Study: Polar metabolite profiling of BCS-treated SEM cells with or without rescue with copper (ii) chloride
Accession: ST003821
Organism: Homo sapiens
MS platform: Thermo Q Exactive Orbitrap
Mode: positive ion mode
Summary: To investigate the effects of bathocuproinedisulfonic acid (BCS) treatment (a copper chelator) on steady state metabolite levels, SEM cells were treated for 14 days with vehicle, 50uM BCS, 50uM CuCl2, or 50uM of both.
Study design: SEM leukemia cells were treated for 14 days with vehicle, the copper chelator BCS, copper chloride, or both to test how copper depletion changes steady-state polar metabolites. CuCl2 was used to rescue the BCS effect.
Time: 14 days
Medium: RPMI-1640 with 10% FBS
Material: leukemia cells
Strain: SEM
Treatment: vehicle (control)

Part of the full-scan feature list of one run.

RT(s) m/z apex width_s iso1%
670 508.002 1.7e7 15 12
670 529.971 5.0e6 15 24
670 570.997 2.0e6 15 26
675 136.062 1.9e6 58 -
678 177.051 1.3e6 9 6
678 134.045 1.2e6 9 -
679 199.033 1.1e6 9 -
687 277.103 1.3e6 11 9
688 149.023 2.4e6 9 -
688 165.088 1.7e6 17 -
691 305.097 1.8e6 11 13
691 327.079 1.7e6 11 11
694 149.023 2.3e6 14 -
694 242.642 1.3e6 15 23
702 165.088 2.5e6 15 -
708 149.023 2.4e6 11 -
710 171.149 1.3e6 9 -
714 619.162 9.9e5 14 21
731 484.975 2.6e6 15 12
731 502.002 1.8e6 15 11
731 506.944 8.0e5 17 27
734 149.023 2.3e6 23 -
736 215.016 1.0e6 20 7
739 165.088 4.2e6 29 -
751 483.991 1.5e6 17 10
754 149.023 2.3e6 17 -
763 188.176 9.2e5 69 -
772 149.023 2.3e6 14 -
772 133.097 1.4e6 15 6
772 116.071 8.3e5 21 6
778 254.996 9.0e5 20 10
787 523.997 1.4e6 18 12
790 161.128 9.2e5 23 8
792 149.023 2.4e6 20 -
803 149.023 2.4e6 38 -
809 165.088 6.7e6 105 -
809 118.079 7.6e5 130 -
810 156.077 3.2e6 133 7
835 322.076 1.4e7 11 12
835 344.057 1.3e7 11 12
835 360.032 2.3e6 11 12
835 665.126 1.7e6 8 24
835 171.149 1.5e6 134 -
835 304.065 1.4e6 11 12
838 155.127 9.5e6 17 -
838 147.113 2.1e6 20 6
838 130.086 1.6e6 18 7
839 137.103 4.7e6 20 -
853 149.023 2.5e6 24 -
870 197.101 7.6e5 20 -
870 158.092 7.4e5 24 -
871 175.119 7.2e7 24 7
871 176.116 1.0e6 26 -
873 185.127 3.4e7 26 0
873 184.124 1.6e6 26 -
879 149.023 2.5e6 61 -
937 149.023 2.5e6 24 -
940 165.088 3.1e6 14 -
949 149.023 2.6e6 15 -
966 88.076 1.1e6 225 -
992 149.023 2.5e6 28 -
998 165.088 1.7e6 12 -
1023 149.023 2.3e6 34 -
1052 149.023 2.3e6 17 -
1067 149.023 2.4e6 15 -
1092 168.946 1.1e6 6 -
1096 149.023 2.4e6 50 -
1099 171.149 1.8e6 351 -
1099 130.957 8.4e5 6 -
1104 128.947 1.8e6 20 -
1108 358.917 9.0e5 23 -
1110 716.824 3.1e6 22 18
1110 398.883 2.0e6 22 -
1110 447.848 1.4e6 19 47
1110 698.760 1.2e6 22 -
1110 826.735 1.0e6 23 -
1110 464.857 7.7e5 13 -
1110 487.841 7.5e5 19 -
1111 296.917 8.5e6 23 4
1111 636.788 4.3e6 20 9
1111 526.883 3.9e6 23 -
1111 380.898 3.2e6 23 6
1111 822.789 3.1e6 20 13
1111 782.768 2.2e6 20 -
1111 623.824 1.5e6 18 12
1111 928.754 1.5e6 19 16
1111 811.797 1.3e6 18 21
1111 694.841 1.2e6 20 -
1111 749.793 1.1e6 20 -
1111 610.860 1.1e6 22 -
1111 778.823 8.1e5 18 -
1112 128.953 4.1e8 26 1
1112 234.917 1.1e8 25 2
1112 274.910 1.0e8 23 2
1112 340.880 5.1e7 23 3
1112 168.946 4.3e7 26 -
1112 424.863 1.2e7 22 6
1112 552.811 1.1e7 20 7
1112 402.880 1.1e7 22 5
1112 208.938 8.3e6 26 -
1112 252.928 6.6e6 25 4
1112 570.844 5.8e6 19 10
1112 530.828 5.6e6 20 6
1112 358.891 5.3e6 22 -
1112 464.881 5.2e6 22 8
1112 698.787 3.7e6 20 -
1112 548.866 3.5e6 22 9
1112 738.807 3.3e6 19 13
1112 420.866 2.4e6 20 -
1112 212.936 2.4e6 23 -
1112 354.894 1.9e6 20 -
1112 696.814 1.6e6 19 -
1112 581.836 1.6e6 19 14
1112 601.846 1.4e6 20 -
1112 707.806 1.4e6 19 -
1112 780.795 1.4e6 18 17
1112 968.769 1.3e6 19 21
1112 791.787 1.2e6 18 15
1112 550.838 9.7e5 22 -
1112 833.781 8.8e5 18 22
1114 380.873 3.5e7 22 4
1114 446.845 2.5e7 20 -
1114 486.838 1.3e7 20 -
1114 508.845 6.7e6 20 6
1114 592.827 5.3e6 20 14
1114 614.806 5.2e6 19 -
1114 658.771 4.5e6 19 9
1114 314.902 4.3e6 22 -
1114 906.771 2.3e6 20 18
1114 804.752 2.0e6 19 11
1114 760.785 1.9e6 19 12
1114 764.730 1.7e6 20 -
1114 643.834 1.5e6 19 18
1114 665.817 1.5e6 20 -
1114 539.847 1.4e6 16 -
1114 727.816 1.4e6 20 15
1114 844.767 1.3e6 19 -
1114 466.840 1.3e6 19 -
1114 634.816 1.2e6 18 -
1114 853.785 1.1e6 19 19
1114 561.826 1.0e6 22 -
1114 519.838 1.0e6 19 -
1114 497.855 1.0e6 15 -
1114 605.790 1.0e6 18 -
1114 603.819 9.8e5 19 -
1114 488.839 9.5e5 13 -
1114 886.758 8.6e5 10 -
1114 802.778 8.2e5 13 -
1115 318.899 1.5e7 23 5
1115 486.863 5.9e6 22 -
1115 654.826 5.5e6 19 12
1115 676.804 4.7e6 20 -
1115 592.801 3.9e6 20 8
1115 128.958 3.8e6 25 -
1115 800.806 2.6e6 18 12
1115 720.770 2.4e6 19 9
1115 685.823 1.8e6 18 -
1115 612.833 1.8e6 18 -
1115 541.819 1.3e6 18 -
1115 742.753 1.2e6 19 -
1115 435.854 1.0e6 20 -
1115 499.827 9.3e5 23 -
1115 466.855 8.9e5 12 -
1115 718.798 8.9e5 16 -
1115 234.930 8.1e5 16 -
1115 758.812 7.7e5 19 -
1117 128.957 5.5e6 19 -
1117 632.843 4.3e6 22 10
1117 128.959 3.2e6 12 -
1117 884.788 2.2e6 20 12
1117 769.804 1.6e6 18 11
1117 674.831 1.4e6 16 -
1117 864.777 1.2e6 19 19
1117 342.885 1.0e6 22 -
1117 128.961 9.9e5 20 -
1117 528.855 9.1e5 18 -
1117 990.753 8.7e5 16 -
1117 875.769 8.0e5 19 -
1118 234.077 8.3e5 43 -
1118 656.799 8.0e5 18 -
1120 895.779 9.9e5 18 -
1123 128.949 2.0e6 12 -
1123 180.964 7.5e5 43 -
1129 128.949 9.6e5 12 -
1135 146.165 1.7e6 87 7
1136 88.076 9.2e5 97 -
1138 144.927 1.1e7 8 1
1138 290.884 1.5e6 11 -
1138 356.855 7.6e5 11 -
1139 250.891 1.8e6 12 -
1139 184.920 9.7e5 12 -
1142 266.865 1.2e6 11 -
1142 306.857 8.6e5 9 -
1144 78.956 1.7e6 21 -
1147 282.839 1.2e6 15 -
1148 160.901 1.1e7 21 1
1151 298.813 1.6e6 26 -
1153 94.930 6.1e6 21 -
1154 176.875 1.5e7 21 1
1154 149.023 2.3e6 26 -
1154 96.928 9.9e5 21 -
1156 314.787 1.2e6 20 -
1157 250.051 7.9e5 57 -
1168 149.023 2.2e6 17 -
1196 128.953 1.4e6 19 -
1197 212.095 4.9e6 72 -
